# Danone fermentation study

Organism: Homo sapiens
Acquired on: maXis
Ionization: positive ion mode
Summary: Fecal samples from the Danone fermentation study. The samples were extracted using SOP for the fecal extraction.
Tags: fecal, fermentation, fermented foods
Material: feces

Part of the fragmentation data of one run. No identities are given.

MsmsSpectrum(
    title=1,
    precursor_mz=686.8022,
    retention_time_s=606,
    data=[(157.1054, 55), (186.1243, 60), (215.1443, 51), (244.1682, 89), (247.8301, 60), (267.1779, 62), (302.2054, 68), (447.2903, 51), (466.3171, 63), (621.4201, 71), (667.4628, 252), (667.7967, 211), (668.1249, 100), (679.4567, 49), (683.4564, 69), (684.4764, 86), (684.8137, 71), (686.8004, 1000)]
)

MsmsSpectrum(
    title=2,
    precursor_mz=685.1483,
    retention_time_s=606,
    data=[(157.1237, 535), (186.1306, 575), (243.1613, 495), (339.1175, 693), (366.1425, 515), (380.2412, 693), (389.2486, 654), (437.2810, 614), (467.8022, 525), (505.3259, 565), (563.3796, 505), (667.7947, 1000), (668.1421, 753), (681.4735, 545), (682.6104, 525), (683.4333, 881), (683.4900, 644), (685.1549, 684)]
)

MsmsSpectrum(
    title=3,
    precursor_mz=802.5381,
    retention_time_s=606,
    data=[(87.0429, 201), (101.0690, 140), (203.1315, 60), (287.1898, 59), (325.2215, 50), (354.2428, 47), (621.7623, 46), (667.8018, 66), (783.8494, 77), (798.5071, 47), (798.9079, 77), (799.2051, 79), (799.6193, 136), (800.0306, 60), (800.5458, 203), (800.8313, 55), (800.8901, 381), (802.5378, 1000)]
)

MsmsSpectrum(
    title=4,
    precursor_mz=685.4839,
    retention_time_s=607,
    data=[(117.0923, 810), (158.0969, 445), (226.9518, 431), (233.1721, 796), (267.1755, 489), (305.1948, 504), (305.8745, 788), (371.2369, 453), (380.2503, 518), (381.2430, 533), (447.2907, 482), (505.3465, 1000), (667.4507, 840), (667.7789, 620), (677.4399, 453), (679.4659, 854), (682.1447, 438), (683.9513, 576)]
)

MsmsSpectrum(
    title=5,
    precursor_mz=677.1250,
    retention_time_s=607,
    data=[(88.0490, 35), (157.1210, 35), (200.1245, 35), (229.1394, 57), (285.8489, 46), (306.2058, 67), (337.1019, 432), (338.1049, 117), (365.1349, 1000), (366.1409, 207), (367.1420, 38), (631.3516, 37), (631.3984, 48), (673.4644, 65), (675.1445, 47), (675.4742, 54), (675.5609, 36), (677.1235, 250)]
)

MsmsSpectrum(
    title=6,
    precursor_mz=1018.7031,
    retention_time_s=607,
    data=[(561.0780, 43), (621.4377, 62), (680.4669, 41), (804.2413, 44), (957.9624, 45), (988.6497, 83), (989.6773, 88), (990.2217, 116), (990.6847, 56), (1008.2101, 42), (1015.2095, 101), (1015.6479, 54), (1015.7236, 84), (1016.0232, 66), (1016.2234, 155), (1016.7065, 86), (1016.7551, 76), (1018.7047, 1000)]
)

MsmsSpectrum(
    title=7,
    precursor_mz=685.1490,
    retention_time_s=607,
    data=[(87.0458, 441), (117.0937, 826), (175.1312, 874), (186.1216, 588), (233.1756, 734), (331.2085, 420), (337.1050, 727), (383.2670, 1000), (448.2913, 385), (467.3042, 399), (487.3235, 441), (505.3350, 455), (545.3733, 399), (620.4153, 420), (667.4527, 581), (679.4724, 727), (683.5640, 468), (685.1593, 937)]
)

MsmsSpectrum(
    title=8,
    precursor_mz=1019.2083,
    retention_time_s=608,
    data=[(117.0921, 83), (679.4611, 48), (851.5732, 46), (853.7206, 49), (930.6232, 51), (969.6643, 58), (990.2001, 70), (990.6692, 43), (995.1716, 47), (1015.2382, 55), (1015.7017, 110), (1016.2189, 237), (1016.4642, 67), (1016.7325, 173), (1017.2040, 54), (1017.2366, 55), (1017.7002, 722), (1019.2092, 1000)]
)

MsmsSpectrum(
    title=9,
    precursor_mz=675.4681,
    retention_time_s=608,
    data=[(87.0440, 107), (117.0931, 113), (175.1362, 75), (285.8490, 64), (337.1047, 505), (365.1357, 1000), (366.1413, 166), (380.2436, 61), (389.2310, 61), (631.4006, 87), (672.1080, 83), (672.4545, 167), (672.5522, 78), (672.7753, 110), (672.9727, 89), (673.1096, 185), (673.4473, 79), (673.5329, 127)]
)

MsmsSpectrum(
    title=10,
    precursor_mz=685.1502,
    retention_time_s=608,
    data=[(99.0805, 533), (117.0911, 485), (175.1338, 467), (244.1658, 672), (273.1924, 389), (325.2161, 358), (337.1037, 367), (387.2362, 363), (389.2427, 301), (409.2633, 336), (447.2919, 336), (467.3068, 506), (505.3390, 301), (525.8516, 363), (583.3907, 293), (667.4649, 624), (679.4587, 707), (685.1535, 1000)]
)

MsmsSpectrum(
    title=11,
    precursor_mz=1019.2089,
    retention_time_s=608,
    data=[(87.0454, 64), (99.0815, 33), (117.0889, 31), (379.7449, 32), (563.3876, 40), (679.4592, 39), (911.6310, 33), (990.1323, 40), (990.7269, 32), (995.1838, 50), (1015.2185, 114), (1015.7103, 127), (1016.2396, 111), (1016.7332, 187), (1017.2388, 116), (1017.5672, 38), (1017.6982, 564), (1019.2100, 1000)]
)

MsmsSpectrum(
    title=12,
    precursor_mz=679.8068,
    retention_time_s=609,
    data=[(186.1244, 59), (215.1384, 42), (267.1729, 38), (305.8744, 37), (337.1053, 395), (338.1103, 111), (365.1377, 1000), (366.1413, 156), (389.2602, 36), (438.2887, 41), (496.8329, 36), (631.3922, 36), (676.1249, 42), (676.7861, 289), (677.1183, 168), (677.4343, 233), (677.7904, 71), (678.1102, 46)]
)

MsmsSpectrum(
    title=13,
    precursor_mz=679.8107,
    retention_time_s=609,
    data=[(117.0905, 85), (175.1354, 46), (186.1239, 78), (244.1643, 44), (313.2026, 47), (337.1064, 603), (338.1092, 111), (365.1371, 1000), (366.1400, 338), (496.8286, 42), (505.3317, 75), (631.4129, 43), (663.4553, 65), (676.4562, 56), (676.7894, 268), (677.1270, 228), (677.4084, 253), (677.7955, 52)]
)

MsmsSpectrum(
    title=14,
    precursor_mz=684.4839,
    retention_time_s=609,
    data=[(81.0300, 487), (99.0800, 386), (117.0922, 386), (175.1323, 446), (215.1454, 408), (247.8329, 959), (273.1863, 479), (366.1382, 356), (380.7418, 363), (389.2506, 693), (408.2618, 427), (409.2714, 352), (447.2937, 479), (467.3158, 408), (563.3804, 487), (621.4194, 517), (679.4693, 1000), (680.4684, 382)]
)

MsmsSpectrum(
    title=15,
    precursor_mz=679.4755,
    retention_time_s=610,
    data=[(87.0444, 71), (117.0902, 127), (233.1729, 63), (305.8729, 100), (337.1063, 739), (338.1106, 113), (365.1379, 1000), (366.1389, 247), (438.2825, 56), (447.2899, 69), (554.3746, 72), (563.3756, 59), (603.4066, 54), (676.7867, 218), (677.1252, 257), (677.4104, 292), (677.4606, 141), (677.7971, 109)]
)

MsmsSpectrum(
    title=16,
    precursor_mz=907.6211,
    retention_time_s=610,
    data=[(215.1635, 56), (701.4858, 56), (738.5687, 77), (740.9747, 54), (885.1240, 94), (885.6122, 73), (903.0939, 86), (903.1407, 121), (903.3865, 56), (903.6481, 136), (904.1277, 70), (904.5809, 100), (904.6205, 63), (905.0945, 57), (905.1522, 190), (905.5225, 68), (905.6395, 314), (907.6143, 1000)]
)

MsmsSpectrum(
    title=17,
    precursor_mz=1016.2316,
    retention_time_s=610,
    data=[(81.0322, 268), (87.0438, 409), (99.0778, 167), (175.1348, 360), (319.2151, 199), (389.2426, 163), (621.4191, 183), (737.5062, 333), (853.5883, 265), (854.6018, 199), (911.6196, 160), (969.6745, 180), (994.6848, 258), (1008.2052, 157), (1012.8151, 163), (1013.2203, 255), (1013.7662, 248), (1016.2350, 1000)]
)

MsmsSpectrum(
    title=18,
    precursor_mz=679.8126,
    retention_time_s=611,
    data=[(81.0317, 80), (99.0797, 70), (115.0743, 48), (117.0907, 94), (157.1211, 52), (233.1781, 72), (247.8302, 116), (267.1781, 78), (337.1043, 607), (338.1060, 131), (365.1355, 1000), (366.1398, 250), (389.2553, 49), (447.2868, 54), (676.7866, 198), (677.1241, 257), (677.4097, 285), (677.7930, 92)]
)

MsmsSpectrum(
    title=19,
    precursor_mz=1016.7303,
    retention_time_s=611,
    data=[(87.0435, 610), (99.0814, 155), (117.0905, 179), (313.1993, 146), (447.2871, 189), (621.4188, 163), (679.4655, 203), (737.4996, 189), (738.4961, 201), (853.5923, 242), (994.6788, 253), (995.1808, 185), (995.6865, 146), (1008.2088, 146), (1013.2148, 179), (1014.7436, 159), (1015.2147, 795), (1016.7310, 1000)]
)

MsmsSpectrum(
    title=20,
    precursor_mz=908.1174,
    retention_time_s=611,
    data=[(157.1248, 61), (493.6574, 43), (687.1541, 56), (738.5554, 42), (862.8465, 75), (863.5651, 86), (864.6091, 49), (872.3401, 42), (884.5910, 109), (885.6156, 111), (886.1436, 48), (904.1239, 75), (904.6295, 43), (904.7679, 70), (905.1412, 318), (905.6389, 194), (906.1407, 148), (908.1244, 1000)]
)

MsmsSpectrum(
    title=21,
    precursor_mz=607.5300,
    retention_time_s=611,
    data=[(87.0398, 73), (126.0989, 94), (132.9846, 73), (163.1511, 73), (200.1243, 97), (226.9537, 73), (268.9592, 105), (316.2094, 81), (337.1109, 168), (383.0000, 87), (399.9050, 105), (591.3442, 89), (603.7255, 97), (604.3917, 281), (605.3538, 129), (605.3957, 297), (605.4780, 126), (607.5241, 1000)]
)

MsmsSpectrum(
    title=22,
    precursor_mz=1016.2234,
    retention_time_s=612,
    data=[(87.0439, 595), (99.0797, 183), (117.0894, 151), (389.2495, 235), (447.2855, 179), (505.3319, 201), (563.3834, 183), (621.4200, 308), (679.4555, 153), (737.5091, 262), (795.5466, 189), (911.6354, 193), (994.6869, 183), (995.1631, 173), (995.6924, 205), (1013.7507, 247), (1014.2463, 203), (1016.2226, 1000)]
)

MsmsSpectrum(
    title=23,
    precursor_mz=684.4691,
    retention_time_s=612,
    data=[(87.0441, 549), (117.0917, 1000), (175.1338, 580), (186.1234, 554), (233.1785, 638), (247.8298, 668), (267.1772, 919), (273.1862, 738), (305.8686, 677), (409.2662, 635), (438.2908, 674), (447.2935, 593), (505.3404, 596), (525.3466, 641), (563.3766, 607), (679.4587, 919), (679.8148, 596), (684.4692, 554)]
)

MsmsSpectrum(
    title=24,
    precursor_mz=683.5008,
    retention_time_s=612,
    data=[(87.0435, 645), (99.0815, 729), (117.0932, 508), (186.1259, 444), (215.1494, 601), (244.1671, 537), (273.1872, 560), (305.8717, 456), (365.1320, 731), (366.1382, 1000), (380.2482, 502), (409.2646, 550), (438.2913, 556), (467.3084, 465), (505.3332, 747), (621.4172, 461), (679.4617, 852), (680.4658, 500)]
)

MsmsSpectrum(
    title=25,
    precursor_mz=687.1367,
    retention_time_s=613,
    data=[(99.0801, 24), (117.0890, 36), (175.1326, 29), (186.1234, 30), (215.1480, 21), (247.8277, 21), (267.1775, 27), (305.8672, 19), (389.2498, 26), (447.2917, 20), (563.3784, 22), (621.4203, 34), (679.4660, 29), (684.8022, 29), (685.1474, 51), (685.4379, 54), (685.4756, 53), (687.1371, 1000)]
)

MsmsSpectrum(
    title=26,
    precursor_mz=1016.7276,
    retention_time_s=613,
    data=[(87.0434, 336), (117.0887, 255), (203.1295, 110), (313.2021, 126), (447.2938, 126), (505.3346, 184), (679.4612, 140), (737.5070, 180), (795.5502, 215), (853.5994, 160), (854.5867, 106), (911.6317, 116), (969.6639, 101), (994.6670, 141), (995.1795, 195), (1013.7377, 126), (1015.2089, 503), (1016.7307, 1000)]
)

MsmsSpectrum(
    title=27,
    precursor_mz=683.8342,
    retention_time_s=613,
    data=[(81.0307, 576), (87.0440, 819), (99.0810, 432), (117.0902, 1000), (186.1241, 470), (215.1449, 413), (247.8291, 470), (305.8698, 669), (365.1328, 427), (366.1432, 427), (389.2455, 391), (409.2708, 489), (447.2904, 610), (467.3100, 664), (505.3376, 404), (563.3757, 514), (621.4169, 595), (679.4599, 842)]
)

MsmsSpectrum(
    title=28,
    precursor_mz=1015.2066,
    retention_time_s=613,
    data=[(87.0436, 489), (99.0823, 234), (175.1354, 225), (203.1271, 170), (255.1598, 183), (447.2915, 278), (505.3365, 211), (621.4185, 436), (737.5045, 222), (795.5490, 364), (796.5469, 174), (853.5906, 414), (911.6243, 231), (969.6662, 245), (995.1798, 236), (995.6675, 161), (1013.2118, 161), (1015.2136, 1000)]
)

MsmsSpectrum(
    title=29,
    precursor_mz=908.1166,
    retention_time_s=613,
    data=[(99.0810, 60), (271.1488, 53), (338.1122, 70), (353.2266, 98), (487.3466, 54), (537.1151, 54), (846.5707, 63), (874.1216, 100), (884.6098, 63), (885.1062, 89), (885.6140, 89), (891.6134, 56), (904.7039, 60), (905.1413, 285), (905.4606, 54), (905.6555, 224), (906.1472, 204), (908.1237, 1000)]
)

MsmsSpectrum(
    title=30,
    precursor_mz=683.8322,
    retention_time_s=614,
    data=[(81.0305, 702), (87.0438, 687), (117.0908, 1000), (175.1325, 444), (186.1255, 505), (215.1437, 535), (267.1767, 451), (305.8706, 543), (325.2195, 608), (389.2492, 571), (409.2652, 559), (438.2861, 660), (447.2933, 704), (496.3288, 822), (505.3361, 965), (563.3772, 638), (621.4139, 570), (679.4639, 796)]
)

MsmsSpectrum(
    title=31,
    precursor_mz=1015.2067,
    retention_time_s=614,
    data=[(81.0304, 216), (87.0447, 411), (117.0908, 232), (389.2503, 353), (447.2966, 271), (621.4161, 293), (679.4581, 615), (680.4583, 216), (737.5056, 424), (795.5443, 310), (853.5916, 303), (911.6334, 284), (994.6774, 321), (995.1805, 417), (995.6833, 310), (996.1771, 236), (1013.2245, 342), (1015.1993, 1000)]
)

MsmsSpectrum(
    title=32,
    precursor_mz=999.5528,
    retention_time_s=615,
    data=[(337.1050, 1000), (338.1081, 202), (685.4298, 123), (686.4373, 55), (999.5401, 20)]
)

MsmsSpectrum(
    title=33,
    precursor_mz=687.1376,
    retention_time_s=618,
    data=[(99.0803, 26), (117.0914, 17), (186.1249, 19), (233.1736, 19), (247.8300, 17), (267.1782, 19), (389.2539, 20), (438.2899, 23), (447.2940, 26), (467.3124, 18), (496.3330, 21), (505.3372, 23), (563.3761, 19), (621.4195, 26), (679.4601, 35), (685.1545, 46), (685.4361, 661), (687.1381, 1000)]
)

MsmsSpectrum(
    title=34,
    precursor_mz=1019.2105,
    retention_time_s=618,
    data=[(87.0439, 22), (505.3389, 18), (563.3743, 16), (621.4188, 18), (679.4615, 19), (737.4927, 18), (795.5422, 15), (796.5457, 14), (853.5910, 21), (911.6243, 20), (969.6790, 13), (1015.2047, 14), (1015.6990, 23), (1016.2272, 86), (1016.7346, 87), (1017.2310, 64), (1017.6830, 150), (1019.2107, 1000)]
)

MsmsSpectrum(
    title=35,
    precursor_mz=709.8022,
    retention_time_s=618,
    data=[(87.0471, 71), (365.0886, 101), (365.1407, 943), (366.0986, 88), (366.1399, 305), (551.3374, 98), (686.1171, 116), (686.8065, 919), (687.1387, 1000), (687.4692, 620), (687.8079, 430), (688.1481, 109), (705.7996, 78), (706.1424, 340), (706.4789, 301), (706.8370, 187), (707.1636, 123), (707.4957, 99)]
)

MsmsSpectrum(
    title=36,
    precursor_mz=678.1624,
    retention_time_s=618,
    data=[(247.8316, 227), (267.1780, 283), (313.1994, 131), (337.1051, 559), (365.1366, 1000), (366.1397, 209), (380.2469, 179), (389.2531, 149), (438.2867, 183), (439.2005, 164), (447.2969, 216), (495.2667, 315), (496.2662, 140), (505.3399, 200), (551.3300, 211), (563.3781, 132), (607.3931, 225), (663.4515, 519)]
)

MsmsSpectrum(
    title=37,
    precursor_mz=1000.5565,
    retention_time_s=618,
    data=[(337.1049, 1000), (338.1068, 180), (685.4285, 134), (686.4446, 68), (996.7086, 25)]
)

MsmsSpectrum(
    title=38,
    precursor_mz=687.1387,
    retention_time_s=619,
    data=[(117.0911, 22), (157.1220, 17), (186.1253, 18), (247.8309, 26), (267.1788, 25), (273.1870, 16), (325.2206, 17), (389.2534, 19), (438.2891, 19), (447.2968, 24), (467.3141, 21), (505.3376, 19), (563.3793, 24), (621.4181, 22), (679.4633, 30), (685.1501, 39), (685.4374, 413), (687.1396, 1000)]
)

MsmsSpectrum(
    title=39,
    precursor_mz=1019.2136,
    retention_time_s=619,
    data=[(87.0433, 17), (505.3349, 13), (563.3783, 16), (621.4193, 25), (679.4651, 25), (737.5059, 23), (795.5419, 21), (796.5525, 14), (853.5920, 19), (854.5933, 16), (911.6293, 20), (1015.2029, 16), (1015.7137, 14), (1016.2373, 88), (1016.7331, 78), (1017.2341, 47), (1017.6863, 99), (1019.2112, 1000)]
)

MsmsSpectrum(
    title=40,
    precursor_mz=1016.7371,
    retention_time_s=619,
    data=[(87.0441, 205), (99.0792, 276), (117.0926, 191), (505.3255, 199), (563.3753, 328), (621.4222, 355), (679.4598, 283), (680.4603, 209), (737.5084, 423), (738.5069, 242), (795.5458, 289), (796.5527, 233), (853.5875, 468), (911.6389, 190), (969.6731, 233), (970.6713, 196), (1015.2032, 221), (1016.7343, 1000)]
)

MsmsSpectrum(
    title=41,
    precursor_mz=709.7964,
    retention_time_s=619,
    data=[(262.1469, 58), (337.1006, 92), (365.1346, 1000), (366.1411, 266), (686.2307, 60), (686.8094, 632), (687.1370, 750), (687.4731, 360), (687.8076, 320), (688.1340, 64), (705.8000, 83), (706.1439, 247), (706.4871, 312), (706.8256, 259), (707.1589, 127), (707.4443, 90), (707.4971, 83), (707.5589, 58)]
)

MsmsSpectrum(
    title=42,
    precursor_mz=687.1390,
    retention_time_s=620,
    data=[(99.0801, 16), (117.0907, 19), (186.1266, 16), (247.8314, 16), (267.1795, 19), (325.2210, 16), (380.2471, 17), (438.2895, 21), (447.2934, 18), (467.3077, 19), (496.3297, 17), (505.3329, 17), (563.3766, 17), (621.4194, 23), (679.4664, 37), (685.1528, 43), (685.4377, 282), (687.1390, 1000)]
)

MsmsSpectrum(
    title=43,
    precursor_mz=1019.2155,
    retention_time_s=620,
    data=[(87.0452, 17), (117.0934, 14), (447.2970, 22), (505.3335, 19), (563.3806, 17), (621.4253, 18), (679.4651, 17), (737.5093, 22), (795.5263, 19), (853.5912, 25), (911.6305, 17), (1015.2100, 15), (1015.7119, 23), (1016.2317, 112), (1016.7290, 108), (1017.2305, 82), (1017.6870, 110), (1019.2122, 1000)]
)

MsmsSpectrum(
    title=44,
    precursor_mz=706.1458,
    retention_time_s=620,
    data=[(186.1279, 88), (337.1073, 104), (365.1361, 1000), (366.1390, 204), (495.3313, 49), (495.8263, 58), (583.4059, 54), (686.8026, 613), (687.1463, 696), (687.4722, 138), (687.8129, 222), (688.1334, 73), (703.5710, 70), (703.8125, 135), (704.1583, 66), (704.4612, 83), (704.4969, 64), (706.1425, 659)]
)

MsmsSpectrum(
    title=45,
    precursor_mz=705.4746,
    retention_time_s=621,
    data=[(81.0295, 78), (87.0444, 146), (99.0798, 92), (115.0771, 94), (206.1439, 74), (215.1414, 111), (267.1817, 94), (285.8634, 92), (365.1360, 1000), (366.1389, 238), (367.1465, 71), (417.2405, 75), (505.3392, 87), (686.7993, 484), (687.1377, 498), (687.4799, 258), (702.5784, 69), (705.4732, 905)]
)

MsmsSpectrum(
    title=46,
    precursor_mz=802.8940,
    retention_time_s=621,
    data=[(87.0434, 61), (101.0725, 84), (115.0763, 79), (117.0902, 91), (258.1687, 56), (291.2130, 94), (364.2563, 69), (438.7957, 58), (447.2833, 57), (612.4208, 67), (686.7859, 61), (687.1363, 102), (795.5605, 111), (799.4665, 59), (800.6063, 108), (800.8758, 169), (801.2276, 217), (802.8868, 1000)]
)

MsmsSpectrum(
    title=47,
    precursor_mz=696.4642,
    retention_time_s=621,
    data=[(87.0445, 281), (115.0754, 144), (186.1179, 147), (233.1656, 132), (381.2781, 144), (385.2297, 176), (445.2789, 158), (495.3207, 205), (525.3483, 123), (603.3940, 144), (680.6055, 167), (692.7864, 129), (693.4968, 185), (693.5726, 199), (694.4901, 287), (694.8054, 126), (694.9641, 135), (696.4656, 1000)]
)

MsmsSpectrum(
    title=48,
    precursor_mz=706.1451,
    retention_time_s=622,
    data=[(81.0295, 50), (87.0441, 142), (115.0751, 60), (244.1643, 68), (332.2095, 50), (365.0798, 53), (365.1352, 694), (366.1380, 183), (505.3521, 58), (662.4598, 67), (686.8057, 373), (687.1364, 323), (687.4637, 143), (687.8073, 101), (703.5739, 76), (703.8370, 121), (704.4677, 143), (706.1421, 1000)]
)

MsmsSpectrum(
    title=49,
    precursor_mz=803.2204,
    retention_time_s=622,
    data=[(87.0436, 104), (101.0693, 93), (175.1319, 82), (186.1269, 62), (344.8985, 65), (438.8061, 55), (795.5516, 87), (795.8987, 53), (799.5392, 75), (800.0306, 50), (800.4933, 53), (800.5428, 87), (800.6157, 82), (800.8819, 117), (801.0494, 53), (801.2396, 118), (801.5704, 140), (803.2225, 1000)]
)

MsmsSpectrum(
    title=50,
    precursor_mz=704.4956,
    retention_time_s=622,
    data=[(117.0916, 66), (197.1159, 65), (203.1286, 92), (226.9552, 66), (337.1006, 66), (365.1375, 1000), (366.1382, 205), (438.2950, 63), (495.3207, 64), (505.3333, 63), (582.9074, 61), (686.8028, 396), (687.1359, 167), (687.4672, 90), (699.8492, 63), (701.5015, 74), (702.4894, 128), (704.4963, 230)]
)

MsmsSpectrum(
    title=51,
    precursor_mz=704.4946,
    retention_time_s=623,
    data=[(87.0432, 132), (229.1460, 112), (233.1771, 81), (267.1840, 103), (306.2043, 149), (337.1030, 92), (365.1365, 1000), (366.1414, 273), (447.2885, 163), (561.3622, 118), (622.4272, 94), (659.4406, 92), (686.7997, 301), (687.1334, 309), (701.5330, 88), (702.8447, 106), (702.9843, 132), (704.4977, 452)]
)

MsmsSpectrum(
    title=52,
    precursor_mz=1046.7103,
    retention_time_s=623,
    data=[(87.0469, 78), (151.1048, 50), (157.1202, 97), (158.9638, 72), (288.3536, 53), (545.3873, 45), (795.5356, 58), (961.6575, 48), (1001.7051, 48), (1018.7136, 91), (1019.2042, 56), (1019.7127, 103), (1023.6912, 79), (1024.2145, 92), (1044.2268, 137), (1044.3557, 63), (1044.7474, 118), (1046.7106, 1000)]
)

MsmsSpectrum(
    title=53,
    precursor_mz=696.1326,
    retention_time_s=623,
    data=[(81.0324, 344), (87.0443, 430), (117.0934, 264), (228.1431, 264), (281.1928, 313), (342.2271, 221), (447.2928, 233), (554.8752, 264), (561.2683, 227), (660.4284, 233), (692.4536, 485), (692.7919, 294), (693.4527, 601), (693.5576, 675), (693.5954, 595), (694.5485, 405), (694.6055, 374), (696.1306, 1000)]
)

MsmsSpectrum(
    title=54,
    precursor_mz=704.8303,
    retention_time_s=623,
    data=[(87.0432, 185), (99.0819, 102), (115.0750, 83), (117.0896, 233), (175.1275, 84), (186.1236, 82), (200.1237, 87), (215.1431, 88), (337.1061, 103), (365.1354, 1000), (366.1410, 269), (467.3176, 122), (686.8013, 290), (687.1409, 208), (699.4879, 131), (702.4053, 96), (702.5037, 126), (704.8234, 212)]
)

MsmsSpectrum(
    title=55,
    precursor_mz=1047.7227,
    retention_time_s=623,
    data=[(87.0423, 137), (116.0766, 66), (244.1758, 56), (371.2409, 60), (853.6171, 67), (997.1993, 59), (1018.7145, 101), (1019.7275, 90), (1020.2122, 78), (1023.7178, 81), (1024.1992, 60), (1025.7275, 64), (1044.2294, 283), (1044.7262, 289), (1045.0822, 75), (1045.2281, 314), (1045.7449, 196), (1047.7122, 1000)]
)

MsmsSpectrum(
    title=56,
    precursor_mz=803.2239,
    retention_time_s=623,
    data=[(99.0809, 57), (175.1382, 49), (186.1285, 40), (244.1640, 40), (389.2501, 44), (447.2922, 44), (525.3583, 40), (563.3823, 40), (752.1782, 56), (795.5553, 74), (799.1965, 42), (799.5557, 78), (800.5305, 81), (800.8868, 85), (801.2326, 232), (801.5681, 258), (801.7078, 47), (803.2184, 1000)]
)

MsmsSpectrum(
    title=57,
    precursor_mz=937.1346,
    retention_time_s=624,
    data=[(90.9844, 129), (95.0845, 106), (99.0824, 101), (157.1252, 242), (572.9180, 88), (686.7927, 88), (872.9476, 93), (885.1191, 88), (899.6344, 95), (901.5907, 90), (932.6652, 245), (933.1598, 88), (933.6343, 108), (934.1622, 320), (934.2258, 106), (934.3469, 88), (934.6550, 180), (937.1383, 1000)]
)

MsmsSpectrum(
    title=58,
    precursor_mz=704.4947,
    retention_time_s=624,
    data=[(81.0304, 107), (87.0450, 350), (175.1317, 140), (186.1277, 89), (200.1210, 97), (203.1353, 122), (229.1497, 88), (233.1732, 128), (325.2191, 133), (363.9076, 113), (365.1334, 1000), (366.1359, 96), (503.3151, 96), (686.7968, 108), (687.4950, 108), (699.1542, 96), (702.1592, 91), (702.4936, 92)]
)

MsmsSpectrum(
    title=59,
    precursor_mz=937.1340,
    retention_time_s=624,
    data=[(99.0785, 82), (100.0884, 60), (115.0772, 70), (197.0845, 62), (436.2448, 65), (687.4608, 70), (803.4965, 62), (895.3792, 70), (900.3806, 69), (909.4274, 65), (914.1298, 194), (932.3505, 62), (932.6412, 146), (933.1363, 119), (933.7818, 77), (934.1675, 273), (934.6668, 177), (937.1370, 1000)]
)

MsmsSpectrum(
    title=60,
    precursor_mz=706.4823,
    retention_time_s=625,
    data=[(87.0435, 92), (117.0898, 54), (233.1790, 32), (273.1874, 27), (325.2225, 27), (365.1347, 190), (366.1356, 36), (389.2539, 41), (525.8621, 29), (679.4677, 28), (686.8016, 46), (687.1417, 35), (703.8132, 104), (704.1537, 85), (704.4641, 73), (704.8281, 74), (704.9666, 49), (706.4831, 1000)]
)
